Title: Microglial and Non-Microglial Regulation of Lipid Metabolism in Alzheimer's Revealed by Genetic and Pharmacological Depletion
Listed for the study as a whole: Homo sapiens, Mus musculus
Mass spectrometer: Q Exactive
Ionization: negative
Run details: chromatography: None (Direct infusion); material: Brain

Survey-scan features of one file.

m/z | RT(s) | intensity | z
875.924 | 2 | 3.5e4 | -
889.667 | 3 | 4.2e4 | -
848.563 | 3 | 4.2e4 | -
738.537 | 3 | 3.3e4 | -
568.436 | 4 | 3.9e4 | -
820.538 | 5 | 3.3e4 | -
654.556 | 5 | 3.1e4 | -
877.668 | 5 | 4.5e4 | -
926.517 | 5 | 3.7e4 | -
732.551 | 5 | 2.9e4 | -
822.629 | 6 | 3.3e4 | -
513.340 | 6 | 3.2e4 | -
565.366 | 6 | 2.9e4 | -
858.549 | 6 | 3.7e4 | -
873.593 | 6 | 3.2e4 | -
770.424 | 7 | 4.1e4 | -
500.252 | 7 | 3.6e4 | -
783.568 | 7 | 3.3e4 | -
761.486 | 7 | 2.7e4 | -
704.941 | 7 | 4.2e4 | -
532.296 | 7 | 4.2e4 | -
810.557 | 7 | 2.4e4 | -
591.400 | 8 | 4.3e4 | -
776.494 | 8 | 3.4e4 | -
825.928 | 9 | 4.4e4 | -
838.536 | 10 | 2.8e4 | -
820.602 | 10 | 4.2e4 | -
913.460 | 10 | 3.3e4 | -
786.847 | 10 | 2.9e4 | -
692.483 | 10 | 2.6e4 | -
632.507 | 11 | 4.4e4 | -
684.471 | 11 | 3.9e4 | -
818.579 | 11 | 3.8e4 | -
753.559 | 11 | 3.8e4 | -
739.483 | 11 | 3.5e4 | -
628.379 | 11 | 3.3e4 | -
651.472 | 11 | 3.1e4 | -
886.504 | 11 | 3.4e4 | -
772.581 | 12 | 4.1e4 | -
844.483 | 12 | 4.1e4 | -
879.521 | 12 | 3.7e4 | -
852.524 | 12 | 3.6e4 | -
781.568 | 12 | 3.5e4 | -
884.469 | 12 | 3.5e4 | -
849.572 | 12 | 2.9e4 | -
932.492 | 13 | 4.4e4 | -
893.617 | 13 | 4.0e4 | -
874.649 | 13 | 3.9e4 | -
818.606 | 13 | 3.5e4 | -
898.505 | 13 | 3.2e4 | -
585.123 | 13 | 3.2e4 | -
654.556 | 13 | 4.4e4 | -
821.606 | 13 | 3.8e4 | -
819.571 | 14 | 4.4e4 | -
820.539 | 15 | 3.8e4 | -
735.470 | 15 | 3.3e4 | -
890.680 | 15 | 3.9e4 | -
866.500 | 15 | 3.9e4 | -
650.400 | 15 | 3.7e4 | -
539.474 | 15 | 3.3e4 | -
591.399 | 16 | 4.7e4 | -
565.366 | 16 | 4.1e4 | -
849.593 | 16 | 4.5e4 | -
715.565 | 16 | 3.9e4 | -
770.424 | 17 | 4.5e4 | -
681.500 | 17 | 4.4e4 | -
784.440 | 17 | 4.1e4 | -
642.942 | 17 | 3.5e4 | -
919.596 | 17 | 4.1e4 | -
692.939 | 17 | 4.1e4 | -
768.455 | 17 | 3.8e4 | -
879.520 | 17 | 3.3e4 | -
680.572 | 18 | 4.7e4 | -
847.502 | 18 | 4.6e4 | -
801.481 | 18 | 4.5e4 | -
791.596 | 18 | 4.2e4 | -
628.379 | 18 | 4.0e4 | -
814.513 | 18 | 3.8e4 | -
849.572 | 18 | 3.6e4 | -
822.478 | 18 | 3.1e4 | -
858.549 | 18 | 4.3e4 | -
856.496 | 18 | 4.3e4 | -
823.540 | 18 | 3.8e4 | -
851.588 | 18 | 3.7e4 | -
866.515 | 18 | 3.6e4 | -
877.586 | 18 | 3.4e4 | -
838.536 | 19 | 4.7e4 | -
573.105 | 19 | 4.5e4 | -
531.302 | 19 | 4.1e4 | -
554.951 | 19 | 4.1e4 | -
900.482 | 19 | 3.7e4 | -
760.582 | 19 | 3.2e4 | -
906.593 | 19 | 3.8e4 | -
542.371 | 19 | 3.1e4 | -
886.504 | 20 | 3.8e4 | -
960.931 | 20 | 2.4e4 | -
864.501 | 21 | 3.1e4 | -
566.950 | 21 | 4.7e4 | -
786.847 | 21 | 3.9e4 | -
820.639 | 21 | 3.8e4 | -
875.488 | 21 | 3.6e4 | -
824.351 | 22 | 3.2e4 | -
569.129 | 22 | 3.0e4 | -
619.285 | 22 | 4.5e4 | -
861.545 | 22 | 4.1e4 | -
753.559 | 22 | 4.0e4 | -
888.502 | 22 | 3.9e4 | -
794.504 | 22 | 3.3e4 | -
759.469 | 23 | 4.8e4 | -
916.506 | 23 | 4.7e4 | -
911.463 | 23 | 4.5e4 | -
629.373 | 23 | 3.8e4 | -
741.500 | 23 | 3.8e4 | -
878.635 | 23 | 3.3e4 | -
906.592 | 23 | 2.9e4 | -
941.800 | 23 | 2.4e4 | -
852.523 | 24 | 3.4e4 | -
837.472 | 24 | 2.9e4 | -
898.505 | 24 | 4.4e4 | -
818.579 | 25 | 3.1e4 | -
824.527 | 27 | 4.5e4 | -
913.459 | 27 | 3.4e4 | -
890.680 | 28 | 3.2e4 | -
820.537 | 28 | 4.3e4 | -
776.494 | 28 | 3.9e4 | -
754.548 | 28 | 3.1e4 | -
920.588 | 28 | 2.8e4 | -
761.485 | 28 | 2.2e4 | -
900.482 | 29 | 3.3e4 | -
807.608 | 29 | 3.1e4 | -
843.590 | 29 | 3.0e4 | -
846.478 | 29 | 3.9e4 | -
786.498 | 29 | 3.5e4 | -
651.472 | 29 | 3.3e4 | -
872.670 | 29 | 2.7e4 | -
809.562 | 30 | 4.3e4 | -
831.485 | 30 | 2.8e4 | -
823.540 | 31 | 4.7e4 | -
645.126 | 32 | 4.0e4 | -
879.496 | 32 | 3.7e4 | -
732.551 | 32 | 3.1e4 | -
898.504 | 32 | 2.9e4 | -
874.649 | 32 | 2.7e4 | -
750.480 | 32 | 2.5e4 | -
814.718 | 33 | 4.6e4 | -
639.509 | 33 | 4.5e4 | -
872.517 | 33 | 4.5e4 | -
851.588 | 33 | 4.1e4 | -
960.930 | 33 | 3.6e4 | -
902.634 | 33 | 2.9e4 | -
816.544 | 33 | 2.9e4 | -
860.937 | 33 | 2.7e4 | -
904.594 | 33 | 2.6e4 | -
820.539 | 33 | 2.4e4 | -
807.569 | 33 | 4.0e4 | -
794.494 | 33 | 2.7e4 | -
820.481 | 34 | 2.7e4 | -
770.565 | 34 | 2.7e4 | -
685.587 | 35 | 4.3e4 | -
591.399 | 35 | 4.2e4 | -
651.472 | 35 | 3.7e4 | -
879.521 | 35 | 3.4e4 | -
680.571 | 35 | 3.2e4 | -
606.886 | 35 | 3.1e4 | -
714.503 | 35 | 3.1e4 | -
831.485 | 35 | 3.0e4 | -
820.639 | 35 | 2.9e4 | -
903.520 | 35 | 3.9e4 | -
847.502 | 35 | 3.9e4 | -
906.592 | 35 | 3.7e4 | -
604.476 | 35 | 3.6e4 | -
866.499 | 35 | 3.5e4 | -
659.142 | 35 | 3.4e4 | -
941.800 | 35 | 3.2e4 | -
832.540 | 35 | 3.2e4 | -
754.548 | 35 | 3.0e4 | -
846.477 | 35 | 3.0e4 | -
793.544 | 35 | 3.0e4 | -
660.520 | 35 | 2.5e4 | -
741.500 | 36 | 4.2e4 | -
511.105 | 36 | 3.9e4 | -
627.528 | 36 | 2.8e4 | -
876.931 | 36 | 2.6e4 | -
760.482 | 36 | 4.5e4 | -
870.617 | 36 | 3.9e4 | -
641.524 | 36 | 3.9e4 | -
926.928 | 36 | 3.8e4 | -
800.562 | 36 | 3.6e4 | -
760.581 | 36 | 3.6e4 | -
542.371 | 36 | 3.3e4 | -
877.668 | 37 | 3.6e4 | -
675.472 | 37 | 2.9e4 | -
818.605 | 38 | 2.3e4 | -
585.124 | 39 | 4.6e4 | -
856.515 | 39 | 3.8e4 | -
868.539 | 39 | 2.3e4 | -
826.936 | 39 | 2.2e4 | -
523.228 | 39 | 2.1e4 | -
807.607 | 40 | 2.2e4 | -
806.482 | 40 | 2.1e4 | -
875.488 | 41 | 3.2e4 | -
824.471 | 41 | 3.0e4 | -
866.499 | 41 | 2.7e4 | -
860.937 | 42 | 3.9e4 | -
850.566 | 42 | 3.8e4 | -
833.501 | 42 | 3.8e4 | -
554.950 | 42 | 3.8e4 | -
772.581 | 42 | 3.7e4 | -
898.505 | 42 | 3.5e4 | -
758.566 | 42 | 3.3e4 | -
876.932 | 42 | 3.2e4 | -
879.497 | 42 | 3.0e4 | -
923.608 | 42 | 3.0e4 | -
809.562 | 42 | 2.5e4 | -
726.942 | 42 | 2.5e4 | -
860.470 | 45 | 2.1e4 | -
849.573 | 45 | 2.6e4 | -
783.566 | 46 | 2.7e4 | -
826.347 | 46 | 2.3e4 | -
810.595 | 46 | 2.1e4 | -
754.548 | 47 | 3.4e4 | -
732.551 | 47 | 3.1e4 | -
692.483 | 47 | 2.2e4 | -
851.588 | 47 | 2.1e4 | -
770.566 | 48 | 3.8e4 | -
754.512 | 48 | 3.7e4 | -
849.593 | 48 | 3.5e4 | -
838.536 | 48 | 3.3e4 | -
565.366 | 48 | 3.3e4 | -
859.658 | 48 | 3.1e4 | -
866.500 | 48 | 3.1e4 | -
585.123 | 48 | 2.8e4 | -
816.545 | 48 | 2.3e4 | -
752.556 | 49 | 3.7e4 | -
874.604 | 49 | 3.0e4 | -
795.593 | 49 | 3.0e4 | -
833.501 | 49 | 3.5e4 | -
900.481 | 49 | 2.7e4 | -
801.481 | 50 | 4.5e4 | -
619.285 | 50 | 4.4e4 | -
856.496 | 50 | 4.2e4 | -
524.296 | 50 | 4.1e4 | -
880.607 | 50 | 4.0e4 | -
889.668 | 50 | 3.9e4 | 1
878.635 | 50 | 3.8e4 | -
942.922 | 50 | 3.7e4 | -
874.649 | 50 | 3.5e4 | -
941.800 | 50 | 3.4e4 | -
806.500 | 50 | 3.4e4 | -
542.371 | 50 | 3.3e4 | -
837.471 | 50 | 3.1e4 | -
873.593 | 50 | 2.9e4 | -
832.541 | 50 | 2.9e4 | -
843.590 | 50 | 2.8e4 | -
807.674 | 50 | 4.6e4 | -
689.481 | 50 | 4.5e4 | -
851.609 | 50 | 4.1e4 | -
864.612 | 50 | 4.0e4 | -
794.504 | 50 | 2.6e4 | -
791.596 | 50 | 2.5e4 | -
892.926 | 51 | 3.5e4 | -
741.500 | 51 | 2.3e4 | -
903.601 | 52 | 4.3e4 | -
820.639 | 52 | 3.7e4 | -
559.950 | 52 | 3.1e4 | -
833.516 | 52 | 3.1e4 | -
627.528 | 52 | 3.0e4 | -
754.548 | 52 | 3.0e4 | -
680.571 | 52 | 4.7e4 | -
549.317 | 52 | 4.7e4 | -
720.936 | 52 | 4.6e4 | -
546.311 | 52 | 4.5e4 | -
792.933 | 52 | 4.4e4 | -
747.431 | 52 | 4.3e4 | -
760.483 | 52 | 4.3e4 | -
820.538 | 52 | 4.2e4 | -
780.408 | 52 | 4.1e4 | -
845.542 | 52 | 3.9e4 | -
692.939 | 52 | 3.6e4 | -
511.105 | 52 | 3.4e4 | -
629.373 | 52 | 3.3e4 | -
876.932 | 52 | 3.3e4 | -
776.939 | 52 | 3.3e4 | -
824.351 | 52 | 3.2e4 | -
651.472 | 52 | 3.2e4 | -
958.916 | 52 | 3.1e4 | -
868.539 | 52 | 3.0e4 | -
818.579 | 52 | 3.0e4 | -
852.523 | 53 | 3.3e4 | -
807.569 | 53 | 2.9e4 | -
685.550 | 54 | 2.2e4 | -
846.478 | 54 | 3.7e4 | -
642.943 | 54 | 3.0e4 | -
819.487 | 54 | 2.6e4 | -
659.516 | 55 | 4.6e4 | -
819.571 | 55 | 4.0e4 | -
848.562 | 55 | 3.9e4 | -
656.572 | 55 | 3.9e4 | -
919.596 | 55 | 3.7e4 | -
847.502 | 55 | 3.3e4 | -
753.559 | 55 | 3.2e4 | -
877.669 | 55 | 3.2e4 | -
802.493 | 55 | 2.8e4 | -
818.605 | 55 | 2.7e4 | -
826.936 | 55 | 2.7e4 | -
776.477 | 59 | 4.6e4 | -
809.587 | 59 | 4.6e4 | -
585.123 | 59 | 4.5e4 | -
818.578 | 59 | 4.3e4 | -
809.563 | 59 | 4.3e4 | -
511.105 | 59 | 4.2e4 | -
776.495 | 59 | 4.2e4 | -
856.514 | 59 | 3.6e4 | -
684.471 | 59 | 3.6e4 | -
780.580 | 59 | 3.5e4 | -
824.527 | 59 | 3.5e4 | -
651.472 | 59 | 3.4e4 | -
870.617 | 59 | 3.1e4 | -
645.126 | 59 | 3.1e4 | -
758.566 | 59 | 3.0e4 | -
783.568 | 59 | 2.9e4 | -
760.945 | 59 | 2.8e4 | -
523.228 | 59 | 2.6e4 | -
873.593 | 59 | 2.6e4 | 1
830.623 | 59 | 4.0e4 | -
879.497 | 59 | 3.1e4 | -
834.575 | 60 | 4.1e4 | -
702.541 | 60 | 3.6e4 | -
868.539 | 60 | 1.8e4 | -
895.577 | 60 | 3.9e4 | -
916.506 | 60 | 3.7e4 | -
866.500 | 60 | 2.8e4 | -
823.540 | 61 | 4.7e4 | -
746.408 | 61 | 2.8e4 | -
810.941 | 61 | 2.7e4 | -
806.499 | 61 | 2.3e4 | -
549.317 | 61 | 3.0e4 | -
838.519 | 62 | 3.8e4 | -
692.939 | 62 | 3.3e4 | -
500.252 | 62 | 2.8e4 | -
768.455 | 62 | 2.3e4 | -
808.543 | 62 | 2.1e4 | -
968.939 | 62 | 4.3e4 | -
689.482 | 62 | 3.6e4 | -
833.502 | 62 | 3.5e4 | -
911.463 | 62 | 3.1e4 | -
754.548 | 62 | 2.9e4 | -
568.264 | 62 | 2.9e4 | -
807.675 | 62 | 2.7e4 | -
696.476 | 62 | 2.5e4 | -
810.497 | 62 | 2.5e4 | -
509.953 | 63 | 4.4e4 | -
776.939 | 63 | 3.5e4 | -
950.441 | 63 | 2.6e4 | -
659.142 | 63 | 2.3e4 | -
650.400 | 63 | 2.2e4 | -
742.936 | 63 | 4.6e4 | -
506.322 | 63 | 4.2e4 | -
772.580 | 63 | 3.6e4 | -
629.373 | 63 | 2.4e4 | -
941.800 | 64 | 3.1e4 | -
816.545 | 64 | 1.9e4 | -
765.536 | 64 | 4.7e4 | -
819.546 | 64 | 3.8e4 | -
531.302 | 64 | 3.5e4 | -
820.638 | 64 | 2.5e4 | -
921.925 | 64 | 2.4e4 | -
509.213 | 64 | 2.1e4 | -
542.372 | 65 | 3.6e4 | -
818.578 | 65 | 3.3e4 | -
861.545 | 65 | 3.2e4 | -
758.566 | 65 | 2.8e4 | -
804.933 | 65 | 2.4e4 | -
718.530 | 67 | 3.7e4 | -
826.936 | 68 | 4.7e4 | -
781.556 | 68 | 4.4e4 | -
838.535 | 68 | 4.2e4 | -
642.942 | 68 | 4.0e4 | -
801.480 | 68 | 3.9e4 | -
851.608 | 68 | 3.6e4 | -
886.920 | 68 | 3.0e4 | -
802.494 | 68 | 3.0e4 | -
791.596 | 68 | 2.8e4 | -
900.482 | 68 | 2.7e4 | -
916.506 | 68 | 2.7e4 | -
785.486 | 69 | 4.4e4 | -
879.497 | 69 | 3.3e4 | -
746.407 | 69 | 2.7e4 | -
633.501 | 69 | 2.6e4 | -
910.934 | 69 | 2.5e4 | -
824.471 | 69 | 2.2e4 | -
684.470 | 69 | 1.8e4 | -
581.431 | 69 | 1.3e4 | -
726.942 | 69 | 3.5e4 | -
659.142 | 69 | 2.2e4 | -
631.540 | 71 | 3.1e4 | -
844.482 | 71 | 2.7e4 | -
824.350 | 71 | 2.7e4 | -
760.483 | 71 | 2.7e4 | -
545.317 | 71 | 4.4e4 | -
